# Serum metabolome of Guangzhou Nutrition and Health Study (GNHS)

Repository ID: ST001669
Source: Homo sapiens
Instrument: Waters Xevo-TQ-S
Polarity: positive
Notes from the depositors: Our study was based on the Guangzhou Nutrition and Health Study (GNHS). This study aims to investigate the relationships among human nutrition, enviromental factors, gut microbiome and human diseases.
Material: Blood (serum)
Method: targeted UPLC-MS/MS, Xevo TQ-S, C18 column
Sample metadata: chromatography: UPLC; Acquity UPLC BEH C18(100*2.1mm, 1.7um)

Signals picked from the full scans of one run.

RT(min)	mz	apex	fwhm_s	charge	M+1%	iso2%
9.05	451.300	4.8e4	3	-	-	-
9.12	538.080	7.5e4	3	-	-	-
9.12	413.100	3.4e3	2	-	-	-
9.13	401.100	1.1e4	2	-	-	-
9.16	451.300	1.2e4	3	-	-	-
9.18	561.200	5.7e3	2	-	-	-
9.28	538.080	3.3e3	2	-	-	-
9.28	387.100	2.3e4	2	-	-	-
9.32	451.300	6.3e6	4	-	-	-
9.32	413.100	1.8e3	1	-	-	-
9.35	401.100	2.4e5	3	-	-	-
9.37	387.100	1.3e5	3	-	-	-
9.38	583.200	6.4e3	1	-	-	-
9.47	401.100	9.7e3	4	-	-	-
9.64	538.080	7.3e3	4	-	-	-
9.65	451.300	5.7e3	3	-	-	-
9.69	451.300	1.1e4	2	-	-	-
9.72	401.100	1.1e4	3	-	-	-
9.72	387.100	1.0e4	3	-	-	-
9.81	263.100	7.3e3	3	-	-	-
9.88	507.200	3.0e3	2	-	-	-
9.90	451.300	5.8e3	2	-	-	-
9.90	387.100	5.2e3	3	-	-	-
9.91	401.100	2.5e6	3	-	-	-
9.95	479.300	6.2e4	3	-	-	-
10.00	387.100	1.2e4	2	-	-	-
10.01	401.100	2.7e7	3	-	-	-
10.03	435.100	8.3e4	4	-	-	-
10.04	479.300	2.6e4	2	-	-	-
10.08	538.080	2.9e3	1	-	-	-
10.13	538.080	4.1e3	2	-	-	-
10.20	387.100	1.8e4	2	-	-	-
10.21	479.300	7.5e4	3	-	-	-
10.29	263.100	7.0e3	2	-	-	-
10.32	451.300	1.4e4	3	-	-	-
10.34	538.080	1.9e4	3	-	-	-
10.40	479.300	3.2e6	3	-	-	-
10.49	401.100	1.2e5	4	-	-	-
10.51	538.080	1.7e4	5	-	-	-
10.54	387.100	1.2e6	3	-	-	-
10.56	479.300	1.4e4	1	-	-	-
10.57	561.200	4.5e3	2	-	-	-
10.59	538.080	1.9e4	2	-	-	-
10.60	507.200	3.2e4	2	-	-	-
10.65	257.100	2.5e5	2	-	-	-
10.66	507.200	1.1e5	3	-	-	-
10.70	561.200	1.0e4	1	-	-	-
10.76	387.100	1.0e4	3	-	-	-
10.80	538.080	1.8e4	3	-	-	-
10.84	435.100	7.8e3	3	-	-	-
10.85	401.100	7.3e6	2	-	-	-
10.85	387.100	5.6e3	4	-	-	-
10.86	507.200	3.4e4	4	-	-	-
10.87	257.100	4.4e4	3	-	-	-
10.87	451.300	1.4e4	2	-	-	-
10.92	401.100	3.7e6	3	-	-	-
10.95	507.200	1.0e6	3	-	-	-
11.04	451.300	1.2e4	2	-	-	-
11.07	535.200	4.7e4	1	-	-	-
11.09	401.100	1.7e4	2	-	-	-
11.11	435.100	4.6e3	1	-	-	-
11.13	583.200	1.2e5	2	-	-	-
11.16	559.200	2.9e6	2	-	-	-
11.16	561.200	1.0e5	2	-	-	-
11.16	451.300	2.3e3	1	-	-	-
11.20	451.300	3.6e3	2	-	-	-
11.21	435.100	9.1e3	1	-	-	-
11.32	583.200	7.1e3	2	-	-	-
11.32	538.080	2.1e3	1	-	-	-
11.32	559.200	9.4e4	3	-	-	-
11.35	538.200	1.5e7	2	-	-	-
11.35	535.200	3.4e6	2	-	-	-
11.36	479.300	6.7e3	2	-	-	-
11.39	507.200	3.8e3	2	-	-	-
11.40	263.100	7.0e3	1	-	-	-
11.40	561.200	4.8e6	2	-	-	-
11.40	563.200	1.9e5	2	-	-	-
11.41	401.100	1.1e4	1	-	-	-
11.41	559.200	5.2e4	2	-	-	-
11.42	583.200	3.1e3	2	-	-	-
11.46	583.200	3.8e3	1	-	-	-
11.47	507.200	2.1e3	2	-	-	-
11.54	479.300	5.9e3	2	-	-	-
11.55	535.200	3.0e3	2	-	-	-
11.56	401.100	1.0e4	3	-	-	-
11.58	263.100	1.0e4	2	-	-	-
11.58	451.300	9.3e3	2	-	-	-
11.58	563.200	4.8e3	1	-	-	-
11.58	561.200	2.4e4	3	-	-	-
11.59	538.080	5.3e3	2	-	-	-
11.62	451.300	4.8e3	2	-	-	-
11.66	563.200	9.6e5	2	-	-	-
11.67	561.200	9.9e3	2	-	-	-
11.67	401.100	3.1e3	2	-	-	-
11.67	538.080	7.0e3	1	-	-	-
11.70	387.100	5.2e3	2	-	-	-
11.72	263.100	3.2e4	3	-	-	-
11.73	538.200	8.7e3	6	-	-	-
11.73	479.300	5.2e3	3	-	-	-
11.74	538.080	5.6e3	4	-	-	-
11.81	563.200	4.3e3	1	-	-	-
11.81	535.200	3.9e3	2	-	-	-
11.87	538.080	3.6e3	1	-	-	-
11.87	387.100	3.0e4	2	-	-	-
11.88	479.300	8.3e3	1	-	-	-
11.89	401.100	3.9e3	2	-	-	-
12.00	435.100	4.9e3	2	-	-	-
12.01	401.100	7.0e3	2	-	-	-
12.11	401.100	9.2e3	1	-	-	-
12.16	435.100	2.0e4	2	-	-	-
12.20	507.200	2.9e4	3	-	-	-
12.24	401.100	3.8e3	2	-	-	-
12.32	399.100	1.3e4	2	-	-	-
12.33	401.100	4.6e3	2	-	-	-
12.38	561.200	3.6e3	3	-	-	-
12.38	435.100	7.8e3	4	-	-	-
12.40	583.200	3.1e3	1	-	-	-
12.42	399.100	2.6e4	3	-	-	-
12.43	559.200	6.0e3	5	-	-	-
12.54	538.200	4.5e3	3	-	-	-
12.55	399.100	3.5e4	3	-	-	-
12.57	583.200	6.6e3	1	-	-	-
12.59	435.100	9.1e3	5	-	-	-
12.60	538.200	2.5e3	1	-	-	-
12.67	538.200	4.3e3	3	-	-	-
12.69	387.100	2.7e3	2	-	-	-
12.71	538.080	5.3e3	2	-	-	-
12.77	538.080	3.5e3	1	-	-	-
12.80	387.100	9.7e3	2	-	-	-
12.87	387.100	5.5e3	3	-	-	-
12.90	538.080	2.8e3	2	-	-	-
